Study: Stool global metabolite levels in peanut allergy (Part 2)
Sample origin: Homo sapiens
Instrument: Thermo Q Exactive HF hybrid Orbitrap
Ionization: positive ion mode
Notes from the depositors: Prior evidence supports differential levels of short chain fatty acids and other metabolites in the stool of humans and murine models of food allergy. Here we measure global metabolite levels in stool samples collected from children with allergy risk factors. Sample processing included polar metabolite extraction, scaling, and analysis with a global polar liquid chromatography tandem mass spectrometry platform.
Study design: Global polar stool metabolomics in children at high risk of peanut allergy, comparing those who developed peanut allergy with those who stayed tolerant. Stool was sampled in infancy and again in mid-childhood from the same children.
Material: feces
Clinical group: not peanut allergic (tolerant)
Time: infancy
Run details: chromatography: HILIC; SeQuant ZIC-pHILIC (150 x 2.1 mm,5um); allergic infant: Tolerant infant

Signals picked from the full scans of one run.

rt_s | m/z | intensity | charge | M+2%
606 | 318.1297 | 2.4e5 | - | -
606 | 163.1331 | 2.2e5 | - | -
606 | 213.1236 | 1.9e5 | - | -
606 | 190.0709 | 1.8e5 | - | -
606 | 342.1402 | 1.8e5 | - | -
606 | 214.0903 | 1.8e5 | - | -
607 | 264.1068 | 7.4e5 | - | -
607 | 282.1169 | 6.2e5 | - | -
607 | 147.0763 | 4.6e5 | - | -
607 | 248.1249 | 4.1e5 | - | -
607 | 214.0815 | 3.7e5 | - | -
607 | 348.1748 | 3.3e5 | - | -
607 | 220.1171 | 2.3e5 | - | -
607 | 273.1070 | 1.9e5 | - | -
607 | 275.1588 | 1.8e5 | - | -
607 | 180.0868 | 1.7e5 | - | -
607 | 149.0269 | 1.5e5 | - | -
607 | 291.1549 | 1.5e5 | - | -
607 | 178.1078 | 1.4e5 | - | -
609 | 147.0222 | 7.9e5 | - | -
609 | 314.1834 | 7.0e5 | 1 | -
609 | 217.1554 | 6.5e5 | - | -
609 | 282.1194 | 5.7e5 | - | -
609 | 152.1285 | 4.6e5 | - | -
609 | 146.1356 | 3.6e5 | - | -
609 | 182.0820 | 3.2e5 | - | -
609 | 219.0984 | 3.2e5 | - | -
609 | 220.1189 | 2.7e5 | - | -
609 | 286.0886 | 2.3e5 | - | -
609 | 318.1642 | 2.1e5 | - | -
609 | 204.0977 | 2.0e5 | - | -
609 | 145.0976 | 1.8e5 | - | -
609 | 200.1038 | 1.7e5 | - | -
609 | 247.1652 | 1.6e5 | - | -
609 | 89.0352 | 1.6e5 | - | -
609 | 150.0588 | 1.5e5 | - | -
609 | 97.9918 | 1.3e5 | - | -
611 | 264.1087 | 7.2e5 | - | -
611 | 217.1541 | 5.1e5 | - | -
611 | 314.1806 | 5.1e5 | 1 | -
611 | 248.1228 | 2.4e5 | - | -
611 | 318.1675 | 2.0e5 | - | -
611 | 157.0611 | 1.9e5 | - | -
611 | 246.1802 | 1.8e5 | - | -
611 | 184.0828 | 1.8e5 | - | -
611 | 350.1923 | 1.7e5 | - | -
611 | 347.2308 | 1.6e5 | - | -
611 | 173.0559 | 1.4e5 | - | -
611 | 168.0423 | 1.3e5 | - | -
612 | 216.0859 | 1.9e5 | - | -
612 | 234.1091 | 1.8e5 | - | -
612 | 275.1363 | 1.5e5 | - | -
612 | 203.0522 | 1.5e5 | - | -
612 | 143.0821 | 1.4e5 | - | -
613 | 231.0967 | 5.0e5 | 1 | -
613 | 261.1093 | 2.8e5 | - | -
613 | 104.0519 | 1.7e5 | - | -
613 | 459.2112 | 1.7e5 | - | -
613 | 459.2063 | 1.6e5 | - | -
613 | 104.0908 | 1.4e5 | - | -
615 | 231.0983 | 6.2e5 | 1 | -
615 | 261.1069 | 3.8e5 | 1 | -
615 | 246.1823 | 2.8e5 | 1 | -
615 | 248.1139 | 2.5e5 | - | -
615 | 156.1387 | 1.7e5 | - | -
615 | 275.1335 | 1.4e5 | - | -
615 | 256.0803 | 1.3e5 | - | -
615 | 141.0378 | 1.3e5 | - | -
616 | 105.0745 | 7.2e5 | 1 | -
616 | 226.0696 | 1.9e5 | - | -
616 | 298.1211 | 1.7e5 | - | -
617 | 130.0503 | 5.8e5 | - | -
617 | 131.0456 | 3.5e5 | - | -
617 | 205.0902 | 3.0e5 | - | -
617 | 226.0680 | 2.0e5 | - | -
617 | 171.1497 | 1.4e5 | - | -
620 | 156.5874 | 1.5e5 | - | -
622 | 357.1468 | 3.0e5 | - | -
622 | 130.1595 | 2.1e5 | - | -
622 | 373.1701 | 2.1e5 | 1 | -
622 | 89.1080 | 1.7e5 | - | -
622 | 234.1096 | 1.3e5 | - | -
623 | 135.1020 | 7.7e5 | - | -
623 | 378.1255 | 2.0e5 | 1 | -
623 | 258.1463 | 1.4e5 | - | -
624 | 243.1443 | 2.0e5 | 1 | -
624 | 625.2568 | 1.3e5 | - | -
625 | 132.0661 | 3.2e5 | - | -
625 | 243.1464 | 2.6e5 | 1 | -
625 | 378.1292 | 2.6e5 | - | -
625 | 373.1739 | 2.1e5 | - | -
627 | 164.0922 | 7.9e5 | - | -
627 | 139.0183 | 5.0e5 | - | -
627 | 190.1080 | 3.5e5 | - | -
627 | 171.1132 | 3.3e5 | - | -
627 | 164.0672 | 3.1e5 | - | -
627 | 255.1350 | 2.9e5 | - | -
627 | 144.9826 | 2.9e5 | - | -
627 | 177.0876 | 2.4e5 | - | -
627 | 160.0975 | 1.7e5 | - | -
627 | 332.0969 | 1.5e5 | - | -
627 | 282.0657 | 1.4e5 | - | -
627 | 292.1012 | 1.4e5 | - | -
627 | 332.0934 | 1.4e5 | - | -
628 | 219.1345 | 4.3e5 | 1 | -
628 | 213.0989 | 3.7e5 | 1 | -
628 | 163.1334 | 1.5e5 | - | -
630 | 178.0714 | 8.7e5 | - | -
630 | 320.1290 | 2.2e5 | - | -
630 | 216.0873 | 1.6e5 | - | -
631 | 210.0977 | 5.1e5 | - | -
631 | 202.1080 | 3.0e5 | - | -
631 | 233.1142 | 2.7e5 | - | -
631 | 104.0515 | 2.3e5 | - | -
631 | 86.0971 | 1.9e5 | - | -
631 | 292.1043 | 1.7e5 | - | -
631 | 279.0633 | 1.4e5 | - | -
631 | 169.0977 | 1.3e5 | - | -
632 | 130.0868 | 4.3e5 | - | -
632 | 494.2009 | 3.4e5 | 1 | -
632 | 494.1967 | 3.4e5 | 1 | -
632 | 104.0903 | 3.1e5 | - | -
632 | 491.3823 | 2.8e5 | 1 | -
632 | 279.0659 | 1.8e5 | - | -
632 | 320.1258 | 1.8e5 | - | -
632 | 459.2114 | 1.7e5 | 1 | -
632 | 130.0505 | 1.4e5 | - | -
632 | 146.9808 | 1.4e5 | - | -
633 | 233.1124 | 2.7e5 | 1 | -
633 | 491.3872 | 2.1e5 | 1 | -
633 | 459.2069 | 1.8e5 | 1 | -
633 | 198.0374 | 1.7e5 | - | -
635 | 123.0409 | 3.0e5 | - | -
635 | 239.1401 | 1.5e5 | - | -
636 | 206.1027 | 4.3e5 | 1 | -
636 | 104.0522 | 4.1e5 | 1 | -
636 | 104.0908 | 3.7e5 | - | -
636 | 241.1288 | 3.7e5 | 1 | -
636 | 163.0606 | 2.3e5 | - | -
636 | 352.1600 | 1.3e5 | - | -
637 | 241.1304 | 3.3e5 | 1 | -
637 | 198.0376 | 1.5e5 | - | -
639 | 298.1046 | 4.1e5 | - | -
639 | 315.1565 | 1.5e5 | - | -
639 | 327.1283 | 1.4e5 | - | -
640 | 298.1022 | 4.7e5 | 1 | -
641 | 191.1030 | 8.2e5 | - | -
641 | 174.0878 | 4.7e5 | 1 | -
641 | 104.0518 | 4.3e5 | - | -
641 | 145.0978 | 1.9e5 | - | -
643 | 240.1082 | 1.7e5 | - | -
643 | 563.2045 | 1.4e5 | 1 | -
644 | 293.1717 | 3.9e5 | - | -
646 | 274.1766 | 8.1e5 | 1 | -
646 | 204.1427 | 7.6e5 | - | -
646 | 274.1862 | 6.2e5 | 1 | -
646 | 150.0588 | 2.8e5 | - | -
646 | 351.1280 | 2.2e5 | 1 | -
646 | 175.1081 | 1.9e5 | - | -
646 | 272.1255 | 1.7e5 | - | -
647 | 274.1881 | 5.6e5 | 1 | -
647 | 162.0765 | 3.9e5 | - | -
647 | 86.0971 | 3.7e5 | - | -
647 | 147.1214 | 3.3e5 | - | -
647 | 293.1692 | 3.3e5 | - | -
647 | 159.0766 | 2.0e5 | - | -
647 | 308.1912 | 1.9e5 | - | -
647 | 406.1340 | 1.7e5 | - | -
647 | 272.1226 | 1.4e5 | - | -
647 | 273.1066 | 1.3e5 | - | -
649 | 286.1404 | 6.9e5 | 1 | -
649 | 250.1276 | 3.6e5 | - | -
649 | 351.1245 | 2.6e5 | 1 | -
649 | 406.1297 | 2.2e5 | - | -
649 | 297.1208 | 2.1e5 | - | -
650 | 89.1080 | 7.0e5 | - | -
650 | 120.0418 | 3.2e5 | 3 | -
650 | 103.1236 | 2.8e5 | - | -
650 | 297.1177 | 2.0e5 | - | -
650 | 247.1857 | 1.9e5 | - | -
650 | 214.0909 | 1.6e5 | - | -
652 | 175.0718 | 1.9e5 | - | -
652 | 408.1672 | 1.7e5 | - | -
652 | 234.0759 | 1.6e5 | - | -
653 | 231.1444 | 3.7e5 | 1 | -
653 | 250.1294 | 2.9e5 | 1 | -
653 | 224.1137 | 2.2e5 | - | -
653 | 244.0805 | 1.7e5 | - | -
655 | 286.1385 | 6.3e5 | 1 | -
655 | 217.1910 | 3.6e5 | - | -
655 | 162.0764 | 3.1e5 | - | -
655 | 107.0659 | 2.6e5 | - | -
655 | 204.1430 | 1.9e5 | - | -
655 | 342.1622 | 1.8e5 | - | -
655 | 349.1086 | 1.8e5 | - | -
655 | 121.0630 | 1.4e5 | - | -
656 | 178.0590 | 8.1e5 | - | -
656 | 180.0869 | 7.9e5 | 1 | -
656 | 276.1199 | 5.1e5 | - | -
656 | 231.1458 | 4.8e5 | 1 | -
656 | 72.0815 | 4.6e5 | - | -
656 | 118.0796 | 4.5e5 | - | -
656 | 120.0891 | 4.2e5 | - | -
656 | 234.0961 | 2.9e5 | - | -
656 | 234.0981 | 2.8e5 | - | -
656 | 213.0983 | 2.3e5 | - | -
656 | 234.0781 | 2.3e5 | - | -
656 | 206.1031 | 1.6e5 | - | -
656 | 210.0802 | 1.4e5 | - | -
656 | 275.1611 | 1.4e5 | - | -
658 | 83.0610 | 7.3e5 | - | -
658 | 477.3666 | 1.6e5 | 1 | -
658 | 202.1082 | 1.5e5 | - | -
659 | 217.1916 | 4.8e5 | 1 | -
659 | 120.0420 | 3.9e5 | 3 | -
659 | 157.0742 | 2.8e5 | - | -
659 | 130.0868 | 1.7e5 | - | -
659 | 169.0976 | 1.3e5 | - | -
659 | 229.0822 | 1.3e5 | - | -
661 | 164.0852 | 3.8e5 | - | -
661 | 139.0181 | 3.5e5 | - | -
661 | 132.0492 | 3.5e5 | - | -
661 | 551.2169 | 1.9e5 | - | -
661 | 217.0827 | 1.7e5 | - | -
661 | 344.1568 | 1.7e5 | - | -
661 | 259.2196 | 1.5e5 | - | -
661 | 276.1902 | 1.5e5 | - | -
661 | 477.3716 | 1.4e5 | 1 | -
661 | 349.1121 | 1.4e5 | - | -
661 | 288.1090 | 1.3e5 | - | -
662 | 276.1177 | 4.8e5 | 1 | -
662 | 156.1119 | 2.4e5 | - | -
662 | 191.0780 | 2.3e5 | - | -
662 | 187.0705 | 1.8e5 | - | -
662 | 173.1289 | 1.7e5 | - | -
662 | 217.0810 | 1.3e5 | - | -
663 | 339.1880 | 2.1e5 | 2 | -
663 | 271.1299 | 1.8e5 | - | -
663 | 258.1110 | 1.4e5 | - | -
663 | 173.0639 | 1.3e5 | - | -
665 | 132.1048 | 6.6e5 | - | -
665 | 132.0500 | 5.4e5 | - | -
665 | 159.0767 | 2.5e5 | - | -
665 | 276.1929 | 1.9e5 | - | -
665 | 156.1131 | 1.8e5 | - | -
665 | 259.2223 | 1.7e5 | - | -
665 | 111.0446 | 1.7e5 | - | -
666 | 133.0743 | 8.7e5 | - | -
666 | 220.0823 | 3.4e5 | - | -
666 | 231.0986 | 3.0e5 | - | -
666 | 86.0970 | 2.8e5 | - | -
666 | 231.0966 | 2.5e5 | - | -
666 | 344.1534 | 2.4e5 | - | -
666 | 271.1272 | 2.0e5 | - | -
666 | 551.2235 | 2.0e5 | - | -
666 | 310.6806 | 1.7e5 | - | -
666 | 81.0535 | 1.6e5 | - | -
666 | 408.1454 | 1.6e5 | - | -
666 | 287.0888 | 1.5e5 | - | -
666 | 204.0981 | 1.4e5 | - | -
667 | 128.0710 | 4.7e5 | - | -
667 | 307.1482 | 2.6e5 | - | -
667 | 220.0806 | 2.6e5 | - | -
667 | 270.1193 | 2.2e5 | - | -
667 | 110.0605 | 1.5e5 | - | -
667 | 189.1237 | 1.4e5 | - | -
667 | 504.1916 | 1.3e5 | - | -
669 | 206.1389 | 7.7e5 | - | -
669 | 132.0492 | 7.2e5 | - | -
669 | 100.0763 | 6.2e5 | - | -
669 | 116.0708 | 2.7e5 | - | -
669 | 247.0935 | 1.4e5 | - | -
669 | 273.1434 | 1.4e5 | - | -
670 | 132.1035 | 5.3e5 | - | -
670 | 307.1511 | 2.3e5 | - | -
670 | 129.0552 | 2.0e5 | - | -
670 | 270.1165 | 1.9e5 | - | -
670 | 268.1012 | 1.8e5 | - | -
670 | 146.0490 | 1.6e5 | - | -
670 | 220.0255 | 1.6e5 | - | -
670 | 130.0690 | 1.5e5 | - | -
670 | 146.9809 | 1.4e5 | - | -
672 | 110.0719 | 5.7e5 | - | -
672 | 206.1394 | 5.1e5 | - | -
672 | 287.0917 | 2.0e5 | - | -
672 | 352.2289 | 1.9e5 | - | -
672 | 152.0378 | 1.8e5 | - | -
672 | 146.1127 | 1.4e5 | - | -
672 | 247.0911 | 1.4e5 | - | -
672 | 196.0608 | 1.3e5 | - | -
672 | 190.1080 | 1.3e5 | - | -
673 | 148.0928 | 8.6e5 | - | -
673 | 131.0819 | 4.0e5 | - | -
673 | 91.0526 | 2.8e5 | - | -
673 | 213.0980 | 2.6e5 | - | -
673 | 74.0607 | 2.1e5 | - | -
674 | 148.0436 | 4.5e5 | - | -
674 | 90.0715 | 3.1e5 | - | -
674 | 265.1149 | 2.9e5 | - | -
674 | 230.0968 | 2.5e5 | - | -
674 | 230.1327 | 2.1e5 | - | -
676 | 90.0711 | 8.2e5 | - | -
676 | 218.1320 | 4.7e5 | - | -
676 | 264.0428 | 3.6e5 | - | -
676 | 264.1985 | 3.0e5 | - | -
676 | 170.0428 | 2.7e5 | - | -
676 | 259.1410 | 2.4e5 | - | -
676 | 230.0948 | 2.3e5 | - | -
676 | 384.1514 | 2.2e5 | - | -
676 | 274.1013 | 2.1e5 | - | -
676 | 236.1844 | 1.8e5 | - | -
676 | 261.1436 | 1.5e5 | - | -
676 | 345.0942 | 1.4e5 | - | -
677 | 84.0449 | 6.4e5 | - | -
677 | 239.1398 | 5.5e5 | 1 | -
677 | 149.0577 | 4.8e5 | - | -
677 | 295.1147 | 3.0e5 | - | -
677 | 310.6774 | 2.7e5 | 2 | -
677 | 591.2538 | 2.3e5 | 1 | -
677 | 70.0295 | 2.0e5 | - | -
677 | 261.1457 | 1.9e5 | - | -
677 | 359.1460 | 1.7e5 | - | -
677 | 147.6344 | 1.5e5 | - | -
677 | 218.1261 | 1.3e5 | - | -
677 | 295.0970 | 1.3e5 | - | -
678 | 279.1173 | 7.5e5 | 1 | -
678 | 239.1379 | 5.7e5 | 1 | -
678 | 118.0867 | 4.1e5 | - | -
678 | 295.1118 | 3.6e5 | - | -
678 | 147.6330 | 2.5e5 | - | -
678 | 148.4898 | 2.1e5 | - | -
678 | 384.1474 | 2.0e5 | - | -
678 | 259.1388 | 1.9e5 | - | -
678 | 345.2105 | 1.6e5 | - | -
678 | 304.1484 | 1.5e5 | - | -
678 | 435.1300 | 1.3e5 | - | -
680 | 279.1195 | 6.4e5 | 1 | -
680 | 203.0529 | 4.4e5 | - | -
680 | 270.0628 | 1.9e5 | - | -
680 | 291.1538 | 1.7e5 | - | -
680 | 262.0915 | 1.6e5 | - | -
680 | 288.1198 | 1.5e5 | - | -
680 | 147.6665 | 1.4e5 | - | -
680 | 290.1334 | 1.3e5 | - | -
681 | 148.0290 | 7.3e5 | 1 | -
681 | 400.1477 | 5.4e5 | 1 | -
681 | 273.0736 | 5.0e5 | - | -
681 | 215.0700 | 4.1e5 | - | -
681 | 313.1121 | 2.8e5 | - | -
681 | 258.1548 | 2.5e5 | - | -
681 | 295.0941 | 1.6e5 | - | -
681 | 435.1251 | 1.5e5 | - | -
682 | 150.0761 | 6.5e5 | - | -
682 | 337.1221 | 5.7e5 | 1 | -
682 | 337.1254 | 5.5e5 | 1 | -
682 | 246.1435 | 5.3e5 | - | -
682 | 273.0759 | 5.3e5 | - | -
682 | 400.1441 | 4.4e5 | 1 | -
682 | 274.1405 | 3.6e5 | 1 | -
682 | 591.2479 | 2.8e5 | - | -
682 | 110.0719 | 2.6e5 | - | -
682 | 255.0985 | 2.6e5 | 1 | -
682 | 313.1154 | 2.6e5 | - | -
682 | 144.0660 | 2.5e5 | - | -
682 | 139.0182 | 2.2e5 | - | -
682 | 160.1335 | 2.2e5 | - | -
682 | 163.1331 | 2.1e5 | - | -
682 | 268.1033 | 2.0e5 | - | -
682 | 214.0916 | 1.9e5 | - | -
682 | 354.2867 | 1.9e5 | - | -
682 | 146.9810 | 1.8e5 | - | -
682 | 233.1142 | 1.7e5 | - | -
682 | 290.1357 | 1.5e5 | - | -
682 | 169.0973 | 1.4e5 | - | -
682 | 364.1692 | 1.3e5 | - | -
682 | 305.0996 | 1.3e5 | - | -
684 | 180.0869 | 4.1e5 | - | -
684 | 125.9962 | 3.3e5 | - | -
684 | 258.1572 | 2.5e5 | - | -
684 | 127.0210 | 2.0e5 | - | -
684 | 157.0498 | 2.0e5 | - | -
684 | 130.0864 | 1.9e5 | - | -
684 | 291.1560 | 1.9e5 | - | -
684 | 208.0645 | 1.8e5 | - | -
684 | 233.1122 | 1.7e5 | - | -
684 | 238.0907 | 1.5e5 | - | -
684 | 126.0486 | 1.5e5 | - | -
684 | 163.0604 | 1.5e5 | - | -
685 | 251.0372 | 8.1e5 | - | -
685 | 274.1381 | 4.4e5 | 1 | -
685 | 246.1456 | 3.9e5 | - | -
685 | 125.9972 | 2.5e5 | - | -
685 | 255.0960 | 2.2e5 | 1 | -
685 | 291.1225 | 1.8e5 | - | -
685 | 127.0217 | 1.6e5 | - | -
685 | 300.3381 | 1.3e5 | - | -
687 | 288.0756 | 8.4e5 | - | -
687 | 147.1083 | 8.0e5 | - | -
687 | 146.1180 | 5.1e5 | - | -
687 | 139.0181 | 3.3e5 | - | -
